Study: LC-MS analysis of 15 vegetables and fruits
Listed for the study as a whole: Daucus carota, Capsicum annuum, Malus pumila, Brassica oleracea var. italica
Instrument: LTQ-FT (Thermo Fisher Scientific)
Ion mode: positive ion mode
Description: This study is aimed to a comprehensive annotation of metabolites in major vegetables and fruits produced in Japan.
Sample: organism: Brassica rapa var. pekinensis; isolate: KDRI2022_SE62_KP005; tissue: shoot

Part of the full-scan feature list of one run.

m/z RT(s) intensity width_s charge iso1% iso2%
998.294 6217 1.6e4 82 1 68 -
1088.322 6217 1.1e4 21 - - -
542.316 6217 1.1e4 24 - - -
508.310 6217 9.6e3 90 - - -
558.316 6217 8.6e3 26 - - -
406.244 6217 8.2e3 168 - - -
628.513 6217 6.2e3 38 - - -
850.256 6220 1.7e4 25 - - -
999.295 6220 1.6e4 81 - - -
866.266 6220 9.4e3 17 - - -
609.271 6223 2.9e4 15 1 30 -
583.417 6223 1.7e4 10 - - -
848.636 6223 7.8e3 17 - - -
428.250 6223 7.3e3 113 - - -
641.578 6223 6.3e3 24 - - -
1013.319 6227 1.1e4 78 1 98 -
464.286 6227 8.0e3 92 - - -
939.858 6227 7.5e3 31 - - -
598.345 6227 7.2e3 69 - - -
441.981 6227 6.3e3 19 - - -
356.316 6230 2.6e4 43 - - -
1000.284 6230 1.5e4 95 - - -
962.241 6230 1.3e4 60 - - -
1086.323 6230 1.2e4 48 - - -
552.471 6230 1.2e4 21 - - -
613.689 6230 1.2e4 86 - - -
387.359 6230 1.2e4 31 - - -
582.358 6230 9.2e3 17 - - -
502.250 6230 8.1e3 17 - - -
1104.914 6230 8.0e3 19 - - -
280.248 6230 5.0e3 10 - - -
443.353 6232 1.8e4 12 - - -
526.317 6232 1.0e4 63 - - -
1251.165 6232 9.3e3 33 - - -
448.258 6232 6.7e3 13 - - -
612.366 6232 5.2e3 44 - - -
867.263 6232 4.6e3 17 - - -
310.311 6234 2.0e4 44 1 25 -
568.570 6234 9.4e3 16 - - -
565.564 6234 8.6e3 46 - - -
540.296 6234 6.9e3 14 - - -
748.640 6237 1.7e4 34 - - -
1013.298 6237 1.2e4 46 1 87 -
1001.298 6237 1.1e4 30 - - -
408.259 6237 6.8e3 27 - - -
1088.329 6239 1.2e4 30 1 67 -
524.306 6239 1.0e4 79 - - -
790.502 6239 8.5e3 34 - - -
452.252 6239 4.9e3 11 - - -
392.267 6239 4.7e3 31 - - -
1252.128 6239 4.7e3 21 - - -
352.321 6241 1.4e4 24 - - -
556.330 6241 8.2e3 78 - - -
357.319 6241 6.2e3 16 - - -
506.297 6241 5.3e3 14 - - -
602.424 6243 3.6e4 36 - - -
1072.309 6243 1.6e4 70 - - -
435.289 6243 1.0e4 31 - - -
959.687 6243 9.3e3 18 - - -
760.585 6243 9.3e3 9 - - -
267.268 6243 8.7e3 46 - - -
486.289 6243 7.7e3 25 - - -
1015.320 6243 5.8e3 18 - - -
1087.324 6245 1.2e4 51 - - -
938.874 6245 1.0e4 32 - - -
554.318 6245 9.1e3 59 - - -
350.218 6245 8.9e3 20 - - -
695.498 6245 7.9e3 56 - - -
639.556 6245 7.5e3 14 - - -
1076.304 6245 6.6e3 61 - - -
266.233 6245 4.6e3 27 - - -
454.262 6248 8.0e3 73 - - -
811.425 6248 7.8e3 27 - - -
655.367 6248 6.3e3 19 - - -
428.338 6248 5.5e3 34 - - -
640.399 6248 5.1e3 19 - - -
510.294 6251 7.9e3 71 - - -
434.272 6251 5.5e3 40 - - -
359.327 6251 4.9e3 85 - - -
609.270 6254 3.9e4 14 1 36 -
926.588 6254 3.6e4 19 1 61 -
947.513 6254 2.1e4 16 - - -
1074.312 6254 1.7e4 59 1 59 -
564.884 6254 1.1e4 138 - - -
716.553 6254 1.0e4 16 - - -
598.351 6254 6.7e3 29 - - -
568.327 6254 6.3e3 16 - - -
436.254 6257 7.4e3 75 - - -
457.350 6257 6.0e3 23 - - -
672.526 6259 1.4e4 11 - - -
448.285 6259 7.0e3 27 - - -
508.303 6259 6.9e3 22 - - -
804.535 6259 6.6e3 23 - - -
452.396 6262 1.5e4 20 - - -
484.278 6262 1.0e4 87 - - -
655.578 6262 9.8e3 35 - - -
486.294 6262 8.6e3 44 - - -
494.300 6262 8.4e3 55 - - -
776.226 6262 6.2e3 41 - - -
602.337 6262 4.8e3 27 - - -
